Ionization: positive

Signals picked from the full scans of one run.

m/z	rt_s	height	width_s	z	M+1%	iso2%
135.119	462	3.0e1	6	-	-	-
121.101	462	2.9e1	3	-	-	-
454.281	462	2.5e1	3	-	-	-
538.148	462	1.8e1	4	-	-	-
137.133	463	5.1e1	4	-	-	-
133.101	463	4.1e1	6	-	-	-
480.230	463	3.9e1	5	-	-	-
119.084	463	3.8e1	5	-	-	-
268.082	463	3.5e1	4	-	-	-
486.249	463	2.8e1	4	-	-	-
452.223	463	2.7e1	5	-	-	-
272.092	463	1.6e1	5	-	-	-
113.012	463	7.1e0	6	-	-	-
237.147	463	3.0e1	4	-	-	-
115.081	463	1.4e1	5	-	-	-
156.968	464	1.4e1	5	-	-	-
121.105	464	2.5e1	2	-	-	-
131.965	464	7.1e0	6	-	-	-
117.930	465	8.1e0	8	-	-	-
112.519	465	7.1e0	4	-	-	-
111.521	466	1.2e1	5	-	-	-
139.989	467	1.4e1	4	-	-	-
140.999	467	9.6e0	10	-	-	-
130.009	467	1.3e1	5	-	-	-
143.962	467	1.3e1	7	-	-	-
117.957	467	1.1e1	7	-	-	-
112.961	468	1.9e1	6	-	-	-
159.965	468	1.3e1	4	-	-	-
110.018	469	3.4e1	15	-	-	-
154.992	469	2.0e1	5	-	-	-
102.014	470	1.3e1	7	-	-	-
258.896	470	1.3e1	3	-	-	-
171.994	471	1.7e1	15	-	-	-
184.985	471	2.3e1	3	-	-	-
112.521	472	7.1e0	4	-	-	-
114.015	472	6.1e0	5	-	-	-
117.934	472	1.1e1	3	-	-	-
179.140	472	6.1e0	5	-	-	-
155.975	473	6.1e0	3	-	-	-
114.972	474	1.3e1	6	-	-	-
143.040	474	1.0e1	9	-	-	-
111.985	475	3.1e1	12	-	-	-
602.349	475	3.0e1	5	-	-	-
618.244	475	1.0e1	4	-	-	-
176.978	475	7.1e0	5	-	-	-
154.991	476	2.2e1	6	-	-	-
140.997	476	8.1e0	5	-	-	-
257.226	476	4.2e1	6	-	-	-
302.261	476	2.7e1	5	-	-	-
679.264	476	2.6e1	3	-	-	-
640.255	477	2.4e1	6	-	-	-
623.300	477	8.1e0	3	-	-	-
532.306	477	2.3e1	4	-	-	-
641.229	477	1.9e1	6	-	-	-
643.251	477	7.1e0	6	-	-	-
547.292	478	3.2e1	5	-	-	-
312.116	478	1.1e1	6	-	-	-
636.219	478	3.2e1	4	-	-	-
158.004	478	2.7e1	10	-	-	-
273.220	478	1.3e1	4	-	-	-
112.516	478	1.0e1	5	-	-	-
142.961	478	8.1e0	4	-	-	-
117.961	479	7.2e0	7	-	-	-
565.306	480	1.8e1	6	-	-	-
143.979	480	7.1e0	5	-	-	-
141.962	480	4.5e1	6	-	-	-
130.005	480	1.5e1	7	-	-	-
131.972	480	6.1e0	4	-	-	-
130.010	481	1.4e1	4	-	-	-
165.987	481	9.1e0	6	-	-	-
303.886	482	1.3e1	5	-	-	-
154.990	483	1.6e1	4	-	-	-
114.981	484	8.7e0	3	-	-	-
313.915	484	6.1e0	6	-	-	-
158.001	485	3.2e1	8	-	-	-
139.989	485	1.9e1	16	-	-	-
140.999	485	8.1e0	6	-	-	-
102.014	486	1.5e1	5	-	-	-
149.958	488	9.1e0	4	-	-	-
159.965	489	1.8e1	4	-	-	-
143.963	489	1.5e1	4	-	-	-
171.997	489	1.1e1	4	-	-	-
149.025	490	2.9e1	4	-	-	-
130.008	491	1.8e1	4	-	-	-
184.990	491	1.2e1	6	-	-	-
156.971	491	1.3e1	6	-	-	-
114.971	491	1.2e1	8	-	-	-
127.970	492	7.2e0	4	-	-	-
143.046	492	6.5e0	10	-	-	-
139.985	493	2.2e1	4	-	-	-
145.928	493	1.4e1	3	-	-	-
137.992	493	6.1e0	3	-	-	-
124.954	494	7.1e0	4	-	-	-
130.010	495	1.8e1	11	-	-	-
140.956	495	7.1e0	5	-	-	-
169.976	495	2.0e1	3	-	-	-
112.955	495	1.5e1	8	-	-	-
114.966	496	1.2e1	5	-	-	-
154.993	496	2.2e1	6	-	-	-
171.996	496	1.7e1	6	-	-	-
111.520	496	1.7e1	14	-	-	-
157.999	497	3.0e1	4	-	-	-
193.160	497	1.3e1	10	-	-	-
113.015	497	8.1e0	8	-	-	-
114.972	498	1.2e1	2	-	-	-
169.981	499	1.5e1	4	-	-	-
142.967	501	7.1e0	5	-	-	-
153.983	503	1.0e1	5	-	-	-
127.968	503	7.1e0	5	-	-	-
112.016	503	4.5e1	35	-	-	-
131.968	503	8.1e0	6	-	-	-
137.988	504	6.1e0	5	-	-	-
159.965	504	1.3e1	3	-	-	-
181.127	504	6.5e0	6	-	-	-
139.989	505	2.0e1	7	-	-	-
156.965	505	1.0e1	4	-	-	-
153.989	505	8.1e0	6	-	-	-
102.012	505	8.1e0	4	-	-	-
116.971	505	6.4e0	8	-	-	-
115.964	507	2.4e1	7	-	-	-
199.987	507	9.1e0	5	-	-	-
100.009	507	6.1e0	5	-	-	-
182.976	507	2.1e1	5	-	-	-
100.508	509	2.2e1	10	-	-	-
143.958	509	1.7e1	6	-	-	-
111.981	509	2.8e1	7	-	-	-
130.011	509	1.7e1	6	-	-	-
114.973	509	1.6e1	15	-	-	-
156.969	509	1.4e1	4	-	-	-
159.963	510	1.3e1	5	-	-	-
182.982	510	1.6e1	5	-	-	-
497.306	510	7.1e0	5	-	-	-
112.514	510	7.1e0	3	-	-	-
100.013	511	7.1e0	7	-	-	-
124.955	511	8.8e0	4	-	-	-
145.927	511	8.1e0	5	-	-	-
140.998	512	9.1e0	7	-	-	-
154.993	512	1.6e1	3	-	-	-
145.924	514	1.6e1	5	-	-	-
156.968	514	1.4e1	4	-	-	-
113.014	514	1.2e1	6	-	-	-
153.977	514	8.9e0	4	-	-	-
111.982	514	3.5e1	3	-	-	-
112.958	514	1.7e1	7	-	-	-
114.977	514	1.0e1	4	-	-	-
223.994	515	7.1e0	8	-	-	-
141.959	516	4.5e1	7	-	-	-
115.963	516	2.2e1	5	-	-	-
139.991	516	2.2e1	6	-	-	-
131.969	516	6.8e0	5	-	-	-
139.021	517	6.1e0	3	-	-	-
126.952	518	7.6e0	7	-	-	-
432.247	518	8.1e0	4	-	-	-
116.973	519	7.1e0	2	-	-	-
144.984	519	6.1e0	4	-	-	-
159.970	520	1.3e1	4	-	-	-
153.987	520	8.9e0	5	-	-	-
154.992	520	2.1e1	5	-	-	-
101.010	520	6.1e0	5	-	-	-
115.968	521	2.1e1	8	-	-	-
111.521	522	1.7e1	22	-	-	-
102.014	522	1.4e1	4	-	-	-
153.961	522	9.1e0	4	-	-	-
182.188	522	6.1e0	5	-	-	-
169.980	522	2.1e1	15	-	-	-
130.010	523	1.9e1	13	-	-	-
143.958	523	1.7e1	4	-	-	-
112.514	523	8.1e0	3	-	-	-
141.960	524	4.5e1	8	-	-	-
241.881	525	1.6e1	9	-	-	-
102.010	525	8.1e0	5	-	-	-
111.985	525	3.1e1	12	-	-	-
258.885	525	1.2e1	3	-	-	-
178.987	525	6.1e0	6	-	-	-
303.890	526	1.2e1	5	-	-	-
112.522	526	9.8e0	4	-	-	-
274.274	527	1.6e1	4	-	-	-
100.508	528	3.0e1	19	-	-	-
114.969	528	1.0e1	3	-	-	-
112.961	530	2.3e1	11	-	-	-
143.961	530	1.4e1	9	-	-	-
154.988	530	2.4e1	6	-	-	-
102.019	531	1.1e1	6	-	-	-
145.929	532	9.8e0	5	-	-	-
158.003	532	2.5e1	5	-	-	-
110.517	532	7.1e0	3	-	-	-
169.985	533	2.0e1	5	-	-	-
112.015	533	5.1e1	7	-	-	-
139.988	534	3.2e1	20	-	-	-
171.992	534	1.9e1	13	-	-	-
145.932	535	1.4e1	4	-	-	-
158.006	535	2.6e1	6	-	-	-
153.985	535	7.1e0	3	-	-	-
111.982	536	2.0e1	8	-	-	-
159.971	536	1.5e1	9	-	-	-
165.985	536	8.1e0	4	-	-	-
112.516	537	8.1e0	7	-	-	-
113.014	538	9.1e0	3	-	-	-
112.017	539	5.0e1	15	-	-	-
141.960	539	4.9e1	9	-	-	-
111.518	540	1.3e1	6	-	-	-
140.996	541	1.1e1	7	-	-	-
145.940	542	2.0e1	5	-	-	-
130.009	542	1.7e1	18	-	-	-
169.982	542	1.7e1	5	-	-	-
127.965	542	7.1e0	3	-	-	-
154.993	543	2.0e1	6	-	-	-
147.969	543	9.1e0	4	-	-	-
149.956	544	8.1e0	9	-	-	-
158.007	545	3.2e1	7	-	-	-
101.009	545	7.1e0	5	-	-	-
796.322	547	2.0e1	4	-	-	-
130.008	547	1.8e1	9	-	-	-
127.970	547	8.1e0	4	-	-	-
248.019	547	8.1e0	5	-	-	-
149.023	547	7.1e0	5	-	-	-
484.098	547	6.1e0	5	-	-	-
486.093	548	5.1e1	5	-	-	-
425.137	548	3.4e1	5	-	-	-
488.263	548	2.4e1	5	-	-	-
147.067	548	2.3e1	5	-	-	-
129.054	548	1.2e1	5	-	-	-
247.018	548	1.1e1	6	-	-	-
119.049	548	1.0e1	5	-	-	-
102.091	548	1.0e1	5	-	-	-
366.043	548	2.1e1	4	-	-	-
159.964	548	2.0e1	4	-	-	-
169.976	548	1.6e1	6	-	-	-
828.275	548	9.8e0	4	-	-	-
115.961	549	2.2e1	5	-	-	-
441.103	549	7.1e0	3	-	-	-
111.984	549	2.4e1	6	-	-	-
171.998	549	1.6e1	7	-	-	-
440.082	549	1.5e1	2	-	-	-
101.071	549	1.1e1	7	-	-	-
419.227	550	3.9e1	7	-	-	-
143.963	550	1.6e1	4	-	-	-
386.191	550	8.1e0	7	-	-	-
159.972	551	1.7e1	5	-	-	-
112.517	551	1.0e1	11	-	-	-
144.988	552	9.2e0	8	-	-	-
241.887	552	1.4e1	4	-	-	-
117.960	552	1.1e1	6	-	-	-
171.993	553	1.2e1	4	-	-	-
156.968	553	1.1e1	6	-	-	-
113.013	553	1.1e1	3	-	-	-
114.978	553	8.7e0	5	-	-	-
141.964	554	4.7e1	4	-	-	-
277.185	556	2.0e1	4	-	-	-
199.987	556	9.1e0	5	-	-	-
145.925	556	8.8e0	4	-	-	-
105.065	557	6.1e0	3	-	-	-
186.957	559	5.0e1	9	-	-	-
139.991	559	2.2e1	3	-	-	-
153.979	559	1.0e1	7	-	-	-
169.975	560	1.4e1	6	-	-	-
114.970	560	1.0e1	4	-	-	-
143.035	560	7.1e0	3	-	-	-
241.882	561	1.6e1	3	-	-	-
112.958	562	2.3e1	6	-	-	-
111.519	562	1.8e1	21	-	-	-
112.517	562	1.0e1	12	-	-	-
149.951	562	8.1e0	2	-	-	-
242.885	562	6.1e0	3	-	-	-
159.966	563	1.3e1	5	-	-	-
143.042	564	6.6e0	3	-	-	-
171.152	565	6.1e0	6	-	-	-
143.963	565	1.8e1	9	-	-	-
143.958	566	1.9e1	6	-	-	-
112.963	566	2.1e1	5	-	-	-
100.010	566	9.1e0	8	-	-	-
163.996	567	6.1e0	5	-	-	-
241.883	567	1.8e1	3	-	-	-
171.994	567	1.4e1	9	-	-	-
115.965	568	2.3e1	27	-	-	-
130.009	568	1.8e1	9	-	-	-
145.932	569	1.5e1	5	-	-	-
117.931	569	6.1e0	3	-	-	-
230.247	569	6.1e0	2	-	-	-
154.985	569	2.0e1	5	-	-	-
139.992	570	2.4e1	3	-	-	-
137.979	571	9.4e0	4	-	-	-
223.992	571	6.1e0	8	-	-	-
169.980	572	2.1e1	12	-	-	-
114.967	572	1.2e1	6	-	-	-
112.955	574	1.3e1	4	-	-	-
153.980	574	9.9e0	4	-	-	-
111.983	574	2.7e1	21	-	-	-
143.962	574	1.7e1	11	-	-	-
111.522	575	2.1e1	6	-	-	-
176.976	575	6.1e0	4	-	-	-
184.982	575	2.1e1	5	-	-	-
156.969	575	1.1e1	3	-	-	-
242.893	575	6.1e0	5	-	-	-
275.202	576	1.0e1	6	-	-	-
102.017	579	1.6e1	9	-	-	-
143.042	579	1.1e1	6	-	-	-
112.959	580	1.6e1	4	-	-	-
241.890	580	1.6e1	7	-	-	-
141.960	581	5.1e1	36	-	-	-
110.018	581	3.9e1	76	-	-	-
111.984	581	1.9e1	4	-	-	-
113.015	582	8.1e0	5	-	-	-
102.013	583	1.4e1	4	-	-	-
149.960	583	7.0e0	15	-	-	-
139.033	584	6.1e0	4	-	-	-
126.956	585	7.5e0	4	-	-	-
158.003	586	3.0e1	6	-	-	-
117.962	586	1.0e1	4	-	-	-
139.989	587	3.1e1	17	-	-	-
165.988	588	9.1e0	3	-	-	-
101.073	588	8.0e0	2	-	-	-
126.965	588	1.1e1	3	-	-	-
111.982	589	2.7e1	10	-	-	-
145.931	589	1.1e1	5	-	-	-
306.885	589	7.1e0	3	-	-	-
154.984	590	2.0e1	4	-	-	-
117.934	590	1.0e1	2	-	-	-
204.970	590	6.7e0	5	-	-	-
171.990	591	1.5e1	5	-	-	-
139.988	592	2.8e1	12	-	-	-
126.960	592	1.2e1	5	-	-	-
100.015	592	7.1e0	10	-	-	-
171.997	593	1.7e1	14	-	-	-
113.019	593	1.3e1	11	-	-	-
130.969	593	5.1e1	10	-	-	-
186.958	593	5.0e1	4	-	-	-
117.938	593	9.1e0	3	-	-	-
100.511	594	2.3e1	6	-	-	-
183.079	595	2.8e1	5	-	-	-
154.992	595	1.7e1	5	-	-	-
140.993	595	1.2e1	8	-	-	-
143.964	596	1.5e1	3	-	-	-
145.933	597	1.5e1	3	-	-	-
186.960	598	4.7e1	9	-	-	-
158.008	598	3.1e1	5	-	-	-
111.985	598	2.1e1	9	-	-	-
241.884	598	2.0e1	3	-	-	-
112.955	599	1.2e1	4	-	-	-
111.980	600	2.0e1	7	-	-	-
112.517	600	1.3e1	8	-	-	-
139.030	600	6.1e0	4	-	-	-
114.973	601	1.2e1	7	-	-	-
101.006	601	6.1e0	4	-	-	-
141.964	602	4.8e1	6	-	-	-
110.518	603	6.1e0	6	-	-	-
176.978	603	6.2e0	4	-	-	-
137.984	604	8.1e0	4	-	-	-
241.890	604	2.2e1	6	-	-	-
130.007	604	1.6e1	19	-	-	-
114.020	604	6.1e0	3	-	-	-
115.967	605	2.5e1	34	-	-	-
171.994	605	1.0e1	4	-	-	-
100.012	605	6.1e0	4	-	-	-
415.208	606	3.4e1	5	-	-	-
113.012	606	1.2e1	5	-	-	-
139.988	606	2.9e1	4	-	-	-
112.521	606	1.2e1	4	-	-	-
460.262	607	2.6e1	5	-	-	-
111.520	607	2.3e1	9	-	-	-
446.252	607	1.5e1	4	-	-	-
141.960	607	4.5e1	12	-	-	-
130.966	608	4.2e1	22	-	-	-
113.021	608	1.1e1	4	-	-	-
100.010	608	8.1e0	3	-	-	-
112.515	610	1.1e1	3	-	-	-
337.233	612	3.8e1	11	-	-	-
100.509	612	3.8e1	20	-	-	-
158.006	612	2.4e1	5	-	-	-
154.991	612	2.2e1	11	-	-	-
140.993	612	1.2e1	7	-	-	-
360.308	612	3.6e1	11	-	-	-
143.965	612	1.8e1	5	-	-	-
171.990	612	1.0e1	4	-	-	-
159.962	613	1.2e1	6	-	-	-
487.257	613	7.1e0	6	-	-	-
114.015	613	6.1e0	3	-	-	-
135.118	614	2.9e1	4	-	-	-
112.960	614	1.5e1	4	-	-	-
100.011	614	9.1e0	3	-	-	-
142.999	614	7.1e0	3	-	-	-
102.014	615	1.2e1	3	-	-	-
199.171	615	8.7e0	5	-	-	-
117.934	615	6.1e0	4	-	-	-
335.256	617	2.1e1	2	-	-	-
114.969	617	1.0e1	6	-	-	-
367.140	617	4.3e1	3	-	-	-
139.990	617	2.9e1	24	-	-	-
368.641	617	7.1e0	2	-	-	-
360.314	618	4.2e1	8	-	-	-
151.100	618	9.1e0	4	-	-	-
117.955	618	1.0e1	8	-	-	-
137.986	618	9.1e0	4	-	-	-
368.150	619	2.5e1	5	-	-	-
191.178	619	1.9e1	11	-	-	-
182.982	619	1.6e1	6	-	-	-
209.189	619	8.1e0	4	-	-	-
285.116	619	7.1e0	5	-	-	-
382.256	619	6.1e0	3	-	-	-
404.340	619	4.5e1	10	-	-	-
